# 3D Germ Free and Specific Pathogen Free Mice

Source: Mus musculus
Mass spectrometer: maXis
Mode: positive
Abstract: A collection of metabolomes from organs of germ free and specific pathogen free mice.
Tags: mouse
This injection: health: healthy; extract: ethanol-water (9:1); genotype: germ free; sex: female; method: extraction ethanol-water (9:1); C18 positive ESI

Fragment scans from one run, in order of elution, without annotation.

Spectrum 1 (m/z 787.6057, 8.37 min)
87.0558; 11%
113.1400; 9%
124.9981; 6%
126.0068; 7%
145.0892; 7%
146.9892; 5%
184.0756; 100%
184.1057; 7%
185.0794; 10%
186.0782; 6%
203.1896; 6%
213.1550; 6%
223.1393; 8%
263.1774; 6%
271.1667; 7%
272.0972; 6%
306.9529; 6%
314.2712; 7%
321.1590; 7%
424.1910; 5%
427.2343; 7%
434.0902; 7%
441.2096; 7%
457.3803; 8%
491.1982; 7%
537.4010; 14%
538.4108; 7%
538.4630; 6%
569.0383; 6%
601.5252; 6%
603.5239; 7%
609.3069; 6%
673.8868; 6%
724.4749; 6%
774.9445; 5%
784.5716; 7%

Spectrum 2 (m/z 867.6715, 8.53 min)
147.1266; 8%
184.0803; 12%
196.8672; 8%
230.9928; 8%
242.8510; 10%
283.0052; 8%
314.1762; 10%
347.1162; 10%
348.1094; 10%
350.2686; 12%
353.2800; 9%
355.1431; 8%
355.2105; 8%
377.6930; 11%
400.1692; 8%
403.7480; 8%
405.1992; 10%
414.8068; 8%
459.2273; 8%
491.1454; 9%
533.0615; 8%
537.3945; 100%
538.3944; 43%
539.0076; 14%
539.4133; 10%
541.3962; 9%
567.3138; 10%
604.5226; 8%
620.4122; 9%
625.5324; 9%
637.6167; 10%
683.4310; 8%
767.7732; 8%
782.5623; 9%
785.5557; 8%
803.5305; 10%

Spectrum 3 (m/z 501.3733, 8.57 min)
76.0504; 10%
137.1071; 9%
142.9399; 13%
165.1281; 9%
173.0811; 8%
185.1625; 8%
191.1829; 12%
195.2194; 7%
198.0486; 12%
204.9158; 10%
205.1037; 11%
207.1384; 8%
229.0541; 7%
232.1057; 10%
241.1902; 8%
250.1251; 8%
263.1644; 9%
295.2431; 14%
319.2629; 9%
321.2082; 10%
337.1009; 12%
343.2307; 12%
363.2841; 8%
365.2835; 8%
371.0734; 12%
385.1971; 8%
385.2751; 8%
386.2707; 9%
399.2389; 10%
420.2655; 8%
439.3157; 13%
445.3526; 9%
468.2762; 9%
499.3109; 8%
499.4175; 8%
501.3725; 100%

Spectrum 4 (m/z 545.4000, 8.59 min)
95.0906; 15%
115.0273; 12%
138.9355; 14%
139.0386; 16%
152.0468; 14%
173.0983; 12%
184.1118; 13%
189.1271; 19%
194.1128; 14%
227.1687; 14%
234.9611; 12%
245.0271; 13%
247.1131; 17%
257.9696; 14%
269.1018; 16%
277.2153; 12%
298.1191; 16%
315.1773; 14%
317.2381; 13%
319.2558; 13%
325.0428; 12%
349.2709; 14%
371.2572; 13%
393.2127; 13%
400.7695; 22%
403.2246; 14%
445.2142; 14%
484.3317; 14%
537.2825; 13%
537.3932; 100%
538.3950; 45%
539.3906; 17%
540.3933; 17%
540.5391; 12%
541.6548; 14%
545.3959; 29%

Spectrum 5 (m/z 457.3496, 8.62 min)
97.1092; 12%
107.0857; 8%
125.0781; 13%
138.9707; 9%
151.1145; 5%
166.1002; 6%
194.9058; 6%
211.0389; 8%
213.0128; 11%
225.2167; 6%
227.1988; 10%
230.0360; 6%
233.1336; 12%
245.2326; 8%
255.1424; 5%
258.1709; 10%
293.2111; 7%
302.7326; 7%
313.2853; 8%
316.2583; 10%
330.2999; 8%
345.1892; 9%
345.2520; 8%
371.1617; 8%
401.2912; 8%
439.3159; 6%
451.4394; 6%
453.9559; 5%
454.4685; 5%
455.2995; 6%
455.3759; 13%
457.3469; 100%

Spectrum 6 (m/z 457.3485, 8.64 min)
79.0573; 8%
80.9524; 7%
109.1027; 10%
135.1222; 4%
153.0806; 6%
187.0255; 8%
210.9725; 11%
225.0408; 9%
253.7664; 7%
263.1549; 7%
274.8091; 9%
285.8850; 5%
302.1416; 6%
313.2748; 10%
347.2384; 5%
373.2442; 6%
382.3430; 6%
399.3028; 7%
402.2635; 7%
432.2162; 6%
439.3494; 6%
455.3081; 8%
457.3482; 100%

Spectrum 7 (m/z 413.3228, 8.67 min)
77.0486; 7%
95.0945; 6%
109.1027; 6%
111.0902; 8%
131.0043; 8%
131.0885; 6%
135.1314; 8%
163.0784; 9%
163.1546; 8%
164.9316; 8%
166.1668; 9%
174.0947; 7%
179.1481; 10%
184.0742; 7%
191.1418; 5%
207.0098; 8%
207.1328; 5%
229.0964; 7%
243.8711; 8%
258.1486; 6%
276.0197; 10%
300.2166; 7%
310.3089; 7%
312.1956; 6%
319.0927; 6%
328.2296; 9%
344.2149; 6%
352.7981; 5%
355.3191; 6%
357.1311; 4%
365.2838; 6%
371.1656; 4%
411.2113; 7%
411.2449; 4%
411.3040; 8%
413.3240; 100%

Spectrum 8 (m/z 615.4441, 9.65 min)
133.0964; 11%
142.9375; 8%
149.0980; 9%
161.0842; 8%
163.1493; 8%
218.9871; 7%
221.1431; 7%
236.1783; 6%
253.0731; 7%
253.1585; 7%
259.1745; 8%
259.2161; 6%
261.2652; 6%
263.1095; 9%
284.9343; 7%
291.2298; 7%
301.1401; 10%
305.0263; 8%
311.2933; 7%
312.3169; 6%
313.1247; 8%
324.1080; 8%
337.1067; 7%
347.2121; 6%
387.2454; 15%
457.7668; 7%
481.3395; 7%
488.4657; 6%
505.5890; 6%
524.3537; 8%
587.8982; 15%
596.5573; 9%
611.8851; 8%
613.2529; 9%
613.4411; 8%
615.4441; 100%

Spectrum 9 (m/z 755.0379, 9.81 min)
117.0973; 46%
175.1348; 24%
184.0748; 63%
186.1217; 35%
215.1455; 100%
216.1485; 20%
218.8572; 16%
233.1775; 37%
244.1686; 33%
245.1669; 19%
251.1792; 16%
262.1976; 17%
271.2253; 22%
291.2182; 25%
302.2067; 22%
329.1877; 17%
331.2032; 16%
335.2382; 15%
369.1686; 16%
389.3080; 23%
392.3141; 19%
397.2155; 15%
419.3650; 16%
432.8604; 14%
434.9349; 18%
458.9369; 20%
505.3321; 23%
521.1492; 16%
567.5069; 16%
571.0165; 16%
593.5311; 15%
697.5001; 22%
698.4938; 15%
699.9078; 18%
735.6238; 15%
750.5305; 14%

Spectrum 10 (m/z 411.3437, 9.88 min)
81.0793; 5%
93.0797; 4%
95.0925; 4%
119.0916; 5%
125.0647; 4%
145.1034; 3%
148.0876; 3%
171.0083; 4%
184.0848; 4%
185.1381; 4%
191.1828; 5%
209.1256; 3%
219.0250; 5%
231.9542; 4%
254.0511; 5%
268.2057; 4%
272.2280; 5%
296.9224; 3%
301.1456; 4%
302.1503; 5%
308.2739; 3%
311.1179; 6%
327.1497; 5%
351.3505; 3%
353.2010; 3%
355.2849; 6%
357.3111; 4%
359.3467; 5%
375.3704; 3%
378.3340; 4%
395.0949; 5%
396.2416; 3%
408.1811; 4%
409.2018; 3%
409.2742; 4%
411.3438; 100%

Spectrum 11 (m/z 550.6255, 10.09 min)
125.0648; 10%
139.1512; 12%
147.1241; 10%
156.0831; 10%
185.8908; 12%
225.1122; 10%
238.9511; 7%
251.2519; 7%
252.1507; 8%
261.1111; 10%
269.2584; 10%
278.2798; 10%
281.1654; 11%
282.2731; 8%
291.2232; 8%
311.2338; 10%
312.3113; 9%
321.1767; 9%
349.3341; 8%
351.1346; 10%
351.2576; 12%
362.0879; 12%
381.1387; 8%
413.2492; 8%
421.4644; 9%
427.3326; 11%
444.4303; 11%
463.2014; 7%
473.3746; 10%
507.4234; 10%
508.3552; 12%
509.4179; 8%
547.4207; 8%
548.4025; 9%
548.4630; 9%
550.6236; 100%

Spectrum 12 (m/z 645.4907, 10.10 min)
52.9228; 10%
107.9719; 9%
138.9085; 9%
157.1221; 8%
184.0955; 10%
191.0316; 12%
209.1227; 14%
217.1609; 10%
235.1590; 12%
242.2779; 9%
247.2317; 15%
263.1255; 9%
264.2677; 14%
277.2095; 9%
281.1319; 12%
295.1097; 10%
317.1706; 9%
331.1310; 9%
333.1960; 9%
335.1436; 10%
335.3220; 9%
351.1791; 10%
371.0119; 11%
386.7628; 9%
391.3227; 11%
395.3597; 10%
439.3196; 9%
477.3595; 14%
479.2874; 10%
488.2854; 9%
549.4033; 9%
549.4965; 11%
641.4211; 9%
641.9045; 8%
643.2701; 11%
645.4870; 100%

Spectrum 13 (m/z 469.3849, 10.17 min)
95.0886; 4%
96.0952; 4%
97.1052; 4%
114.9186; 4%
116.0549; 4%
157.1054; 3%
165.1664; 3%
198.2136; 3%
209.1372; 4%
211.7873; 3%
227.0069; 4%
229.9122; 4%
234.0296; 3%
243.0986; 3%
262.8000; 5%
277.2427; 4%
280.9454; 3%
285.2464; 3%
300.0820; 3%
308.7209; 3%
311.8196; 3%
330.8526; 3%
362.7538; 3%
392.3656; 3%
409.1617; 3%
412.1830; 4%
422.3094; 3%
429.3031; 3%
442.7805; 3%
449.2539; 3%
461.7990; 3%
465.9304; 3%
466.3596; 3%
467.1627; 3%
467.3456; 4%
469.3853; 100%

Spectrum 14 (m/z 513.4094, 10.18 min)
93.0798; 8%
107.0898; 7%
111.1215; 7%
177.1714; 9%
197.0818; 6%
208.8843; 6%
244.8777; 8%
255.2407; 6%
256.2738; 6%
280.8754; 8%
283.1721; 8%
319.8065; 6%
325.2398; 6%
337.0388; 6%
343.2233; 7%
345.2074; 8%
345.8245; 8%
347.3158; 7%
353.8103; 6%
363.7957; 6%
367.2045; 6%
372.1769; 8%
378.8988; 8%
389.1749; 7%
396.6534; 6%
409.2944; 6%
411.2674; 6%
433.3613; 6%
435.8684; 6%
453.7820; 6%
455.3543; 7%
469.3091; 14%
509.3998; 5%
509.5164; 9%
511.3623; 6%
513.4111; 100%

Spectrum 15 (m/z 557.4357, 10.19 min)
122.0775; 12%
123.0920; 10%
154.1003; 10%
201.0361; 7%
208.9188; 14%
220.8645; 8%
223.8880; 8%
242.8569; 8%
279.2886; 13%
285.1961; 10%
289.0730; 8%
294.2124; 8%
296.3370; 12%
335.2057; 8%
350.9520; 14%
361.1427; 8%
380.8166; 11%
386.1964; 8%
386.2549; 8%
389.3440; 9%
390.3090; 9%
433.6799; 10%
457.2778; 9%
496.4056; 9%
499.6529; 8%
506.1478; 7%
513.3330; 8%
513.4636; 9%
523.0391; 7%
550.3405; 8%
553.8481; 10%
554.4611; 9%
554.5641; 9%
555.3134; 8%
555.4357; 7%
557.4357; 100%

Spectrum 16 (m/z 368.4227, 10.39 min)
81.0775; 8%
93.0759; 13%
96.0894; 6%
107.9637; 6%
121.0693; 8%
123.0523; 15%
124.0908; 10%
125.0647; 10%
136.8953; 13%
137.9135; 6%
162.1303; 10%
177.1713; 8%
183.1932; 11%
184.0713; 8%
184.1660; 8%
184.8975; 11%
188.1579; 9%
200.2449; 11%
202.7589; 6%
210.0177; 8%
213.1113; 8%
228.1074; 8%
250.1408; 10%
283.2724; 13%
285.0114; 9%
308.1483; 12%
323.1817; 12%
324.3275; 30%
325.2935; 7%
325.3401; 10%
326.3305; 8%
349.3228; 9%
350.3269; 10%
364.8884; 8%
368.4216; 100%

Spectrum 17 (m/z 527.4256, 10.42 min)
137.1396; 10%
147.0566; 12%
149.1538; 11%
158.9645; 10%
176.0671; 11%
190.8998; 10%
192.0771; 11%
204.0630; 8%
205.0068; 8%
208.9159; 10%
265.1220; 10%
266.0907; 7%
275.1614; 10%
283.2724; 7%
301.3298; 10%
302.1689; 10%
351.2239; 9%
353.2160; 9%
353.3617; 8%
357.2360; 10%
362.3223; 9%
399.0322; 9%
418.1042; 12%
427.2831; 7%
429.4101; 12%
447.2506; 7%
458.2390; 7%
467.3302; 12%
505.3253; 10%
508.4222; 8%
515.1271; 8%
525.2599; 12%
525.2979; 12%
525.4163; 12%
525.4786; 19%
527.4276; 100%

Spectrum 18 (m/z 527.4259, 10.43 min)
112.0726; 5%
131.0928; 5%
131.9659; 5%
161.0271; 7%
167.0723; 8%
185.8852; 7%
193.0589; 7%
194.0933; 5%
199.1184; 5%
200.8640; 8%
241.1094; 7%
244.9366; 6%
245.0829; 5%
275.1448; 6%
283.2622; 5%
284.8167; 6%
313.1687; 6%
319.1099; 7%
343.1273; 5%
343.2230; 10%
350.0474; 6%
357.1080; 6%
361.2331; 7%
361.3049; 6%
385.1732; 7%
390.2723; 5%
400.2519; 6%
405.4025; 6%
433.2616; 6%
469.3647; 5%
481.4962; 7%
483.3867; 6%
525.3010; 5%
525.4168; 7%
525.4737; 7%
527.4269; 100%

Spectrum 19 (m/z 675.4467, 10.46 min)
81.0793; 19%
96.0796; 16%
108.0917; 22%
157.1254; 23%
157.1501; 19%
169.0048; 17%
175.1424; 16%
204.1339; 19%
206.1495; 20%
209.1715; 16%
215.1589; 20%
233.2212; 16%
251.1665; 21%
255.1230; 16%
258.1673; 15%
264.1743; 19%
273.1864; 22%
279.1606; 17%
282.0758; 19%
330.2560; 20%
352.8012; 19%
359.0037; 16%
437.3218; 16%
452.7912; 18%
487.3719; 16%
544.5495; 16%
545.1295; 18%
564.3951; 16%
588.3846; 19%
597.8878; 17%
603.4075; 17%
618.4716; 19%
636.9329; 25%
661.5682; 16%
673.4788; 31%
675.4444; 100%

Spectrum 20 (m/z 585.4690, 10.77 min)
97.1249; 7%
124.0909; 10%
146.9145; 7%
150.0218; 7%
185.0896; 7%
191.1335; 10%
193.1255; 10%
237.1081; 7%
241.0082; 7%
255.0567; 7%
267.1263; 7%
282.1463; 9%
282.2884; 23%
283.2871; 7%
286.0428; 7%
299.3121; 8%
300.3199; 7%
305.2349; 7%
314.2148; 7%
333.2653; 9%
342.7744; 8%
373.0905; 9%
383.3424; 8%
383.3813; 7%
416.9551; 9%
441.3515; 10%
460.2799; 7%
470.5160; 7%
503.2945; 7%
517.3632; 10%
519.2548; 7%
560.3608; 7%
574.3234; 7%
582.8631; 8%
583.4470; 11%
585.4686; 100%

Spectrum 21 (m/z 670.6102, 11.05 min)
96.9291; 12%
139.0903; 14%
141.0004; 13%
162.0141; 14%
167.2063; 19%
198.8636; 16%
204.1323; 14%
207.1014; 12%
210.9841; 14%
211.2383; 13%
218.1554; 17%
221.0007; 14%
282.0730; 13%
303.1618; 12%
313.1716; 21%
313.2960; 13%
315.1812; 14%
317.1818; 14%
342.2044; 15%
344.0344; 12%
369.2762; 12%
409.2266; 12%
412.8698; 13%
428.7313; 25%
429.2789; 15%
441.3267; 14%
505.3861; 14%
553.3998; 16%
587.5375; 16%
607.0864; 13%
646.4210; 12%
667.4111; 18%
668.4206; 22%
668.5127; 16%
668.6082; 13%
670.6057; 100%

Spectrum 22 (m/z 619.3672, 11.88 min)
119.1048; 14%
148.8071; 18%
162.0267; 15%
176.1043; 19%
200.8672; 13%
226.9533; 16%
247.0884; 17%
251.1166; 14%
254.2802; 16%
265.1418; 14%
271.2487; 18%
280.9557; 18%
280.9824; 16%
282.2800; 21%
284.9011; 14%
286.9952; 17%
295.2161; 19%
297.0838; 15%
333.2691; 14%
345.1451; 13%
352.9326; 16%
376.9169; 14%
416.9431; 15%
455.1640; 15%
499.3647; 17%
527.3629; 14%
534.5909; 20%
550.3458; 14%
551.4656; 15%
571.4595; 14%
573.3549; 22%
574.3761; 16%
575.3389; 16%
616.4624; 14%
617.3281; 15%
619.3708; 100%

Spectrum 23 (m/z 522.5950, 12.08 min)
107.9719; 24%
114.0699; 17%
119.8781; 16%
124.0931; 23%
132.9932; 13%
148.9805; 20%
149.1319; 16%
158.9895; 12%
160.0338; 17%
170.0971; 19%
193.0839; 12%
216.9207; 22%
229.1201; 19%
249.1482; 17%
261.0884; 17%
265.1122; 17%
277.1764; 12%
287.1160; 19%
295.1439; 17%
321.1942; 16%
329.2002; 17%
342.2516; 13%
357.1344; 16%
357.1945; 16%
381.3325; 12%
391.3541; 12%
407.1696; 15%
438.9947; 17%
482.2784; 15%
490.4621; 13%
501.3159; 17%
502.4247; 14%
503.2850; 15%
519.3494; 13%
520.3873; 17%
522.5953; 100%

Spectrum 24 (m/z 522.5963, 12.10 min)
90.9805; 14%
124.0930; 20%
135.1220; 13%
153.1296; 15%
211.0965; 9%
221.1305; 10%
236.0989; 15%
238.2203; 12%
249.1420; 11%
263.0579; 13%
270.3129; 14%
279.3251; 12%
288.1544; 12%
289.1879; 11%
320.9557; 10%
325.1932; 10%
337.0935; 12%
339.2612; 10%
340.3385; 10%
353.0853; 11%
371.1614; 10%
371.1920; 15%
381.3230; 11%
383.3266; 9%
386.1807; 12%
389.2925; 12%
419.3042; 11%
436.1922; 10%
447.2717; 12%
456.1988; 16%
464.2242; 12%
483.3390; 13%
491.2021; 13%
513.5267; 14%
520.2605; 13%
522.5952; 100%

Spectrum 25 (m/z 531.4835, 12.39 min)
81.0794; 14%
90.9843; 16%
121.1153; 14%
130.9951; 15%
136.0130; 16%
174.1365; 14%
175.9607; 17%
189.0177; 13%
193.0177; 11%
196.8659; 11%
204.0574; 12%
205.0040; 15%
225.8882; 12%
225.9420; 12%
237.2181; 12%
271.1469; 12%
273.1505; 15%
277.2063; 15%
313.2323; 16%
315.1138; 11%
320.7849; 14%
323.1854; 12%
331.1781; 11%
341.0026; 14%
343.2491; 12%
395.2057; 12%
397.1967; 12%
404.3789; 15%
451.7728; 14%
467.2831; 17%
471.3482; 12%
483.3784; 12%
488.3910; 12%
528.4676; 12%
529.4742; 26%
531.4833; 100%

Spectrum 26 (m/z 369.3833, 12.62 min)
95.0925; 14%
107.9719; 15%
135.0088; 14%
142.1567; 16%
161.0211; 14%
162.0266; 21%
166.1590; 14%
183.1944; 20%
184.8921; 14%
187.0498; 15%
188.9986; 16%
209.0739; 13%
213.0185; 16%
216.0961; 16%
233.2244; 17%
235.9676; 17%
239.0494; 19%
239.1324; 17%
245.0675; 16%
249.1107; 15%
250.1156; 14%
251.1730; 14%
256.3088; 18%
283.0952; 17%
287.1700; 19%
323.7610; 18%
324.0650; 14%
324.3228; 100%
325.3251; 50%
328.2437; 17%
338.3282; 14%
349.3210; 13%
367.1245; 21%
367.2579; 15%
367.3340; 17%
369.3840; 20%

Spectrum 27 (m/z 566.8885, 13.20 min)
90.9843; 29%
97.1112; 13%
109.0716; 10%
124.0998; 17%
130.8792; 10%
158.9664; 51%
159.9687; 13%
165.0159; 10%
179.1242; 10%
184.9013; 10%
194.8615; 12%
200.8813; 7%
224.0162; 9%
226.9524; 100%
227.9590; 11%
237.0348; 12%
237.9814; 8%
241.2182; 10%
243.0865; 8%
284.2942; 8%
289.1950; 12%
292.2012; 10%
294.9395; 10%
296.9708; 11%
297.0290; 7%
310.2985; 9%
327.2796; 11%
361.0337; 10%
362.9247; 8%
364.8889; 9%
366.9117; 10%
462.3038; 10%
497.2216; 8%
519.1691; 10%
540.7351; 8%
565.3649; 8%

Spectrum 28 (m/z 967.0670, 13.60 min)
159.9839; 10%
192.9082; 13%
248.8658; 10%
248.8952; 13%
260.8956; 11%
289.9284; 11%
296.8708; 11%
304.8976; 10%
309.9512; 11%
311.9316; 11%
319.9235; 11%
441.2422; 9%
457.1159; 9%
508.9193; 12%
524.8176; 10%
547.7083; 10%
652.7271; 10%
701.6862; 12%
706.2695; 10%
717.1566; 15%
740.1161; 10%
762.6631; 11%
782.9988; 12%
801.6591; 13%
801.8223; 18%
803.6471; 13%
823.6854; 10%
826.6089; 11%
839.8060; 13%
905.5938; 11%
922.0065; 100%
922.1219; 10%
923.0104; 45%
923.0709; 11%
924.0274; 18%
950.9346; 13%

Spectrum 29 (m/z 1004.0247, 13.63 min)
202.0349; 10%
230.8957; 10%
248.7937; 10%
248.9129; 10%
280.9152; 10%
289.9250; 9%
298.8606; 12%
303.9439; 9%
324.9134; 9%
364.9261; 9%
386.1843; 11%
389.8062; 9%
429.0804; 12%
516.6799; 11%
600.7834; 10%
683.3725; 9%
709.7499; 10%
789.9841; 9%
806.2359; 13%
808.9362; 11%
813.7036; 9%
831.1073; 9%
855.1818; 16%
876.6019; 16%
878.6924; 10%
895.1915; 9%
895.8220; 11%
920.6107; 11%
920.8398; 9%
943.2756; 12%
943.8252; 10%
943.9913; 100%
944.9912; 34%
945.1020; 10%
945.5420; 9%
946.0380; 9%

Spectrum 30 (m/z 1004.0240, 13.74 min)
127.0552; 14%
131.9887; 11%
138.9471; 21%
144.9907; 12%
186.0179; 9%
204.9895; 10%
210.9715; 12%
214.9198; 12%
230.8925; 12%
242.0426; 11%
248.9159; 10%
265.0214; 12%
271.0091; 11%
280.0329; 10%
325.0351; 11%
331.1379; 15%
359.1671; 13%
376.9160; 11%
572.8417; 10%
600.3155; 10%
701.4490; 12%
704.6642; 10%
745.2841; 11%
756.6581; 18%
803.5117; 10%
830.9293; 17%
834.7786; 10%
846.4435; 10%
847.5659; 12%
858.9641; 13%
910.9493; 10%
943.2325; 10%
943.5256; 12%
943.9971; 100%
944.9932; 40%
946.0203; 10%
